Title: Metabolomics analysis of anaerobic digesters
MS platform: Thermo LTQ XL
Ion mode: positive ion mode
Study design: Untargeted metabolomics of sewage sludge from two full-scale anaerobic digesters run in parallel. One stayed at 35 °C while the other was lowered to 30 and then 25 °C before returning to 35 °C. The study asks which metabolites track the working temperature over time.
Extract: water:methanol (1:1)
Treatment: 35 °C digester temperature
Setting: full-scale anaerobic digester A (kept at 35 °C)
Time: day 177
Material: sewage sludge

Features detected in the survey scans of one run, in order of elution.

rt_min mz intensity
19.41 330.336 8.2e3
19.42 286.108 1.5e4
19.42 261.130 7.7e3
19.44 104.107 1.1e4
19.44 268.100 1.0e4
19.45 88.075 7.5e4
19.45 81.987 3.4e4
19.45 118.086 2.9e4
19.45 131.162 1.0e4
19.47 165.109 2.4e5
19.47 112.895 2.4e4
19.47 164.096 1.3e4
19.47 164.124 8.5e3
19.48 98.975 1.4e4
19.48 146.099 1.2e4
19.50 256.964 2.5e4
19.50 164.116 2.3e4
19.51 64.015 3.9e5
19.53 60.057 8.8e3
19.53 149.023 8.3e3
19.53 256.939 7.7e3
19.53 153.089 7.7e3
19.54 268.097 2.3e4
19.54 87.091 1.2e4
19.54 372.347 7.4e3
19.57 140.001 3.7e5
19.57 158.996 1.5e5
19.57 277.104 7.8e3
19.59 194.725 8.6e3
19.60 268.103 1.3e4
19.60 158.986 1.0e4
19.60 289.112 8.7e3
19.60 199.180 7.7e3
19.62 112.895 2.0e4
19.62 204.015 1.8e4
19.62 164.049 1.3e4
19.63 64.015 4.0e5
19.63 325.072 1.8e4
19.63 81.044 9.1e3
19.63 167.110 8.6e3
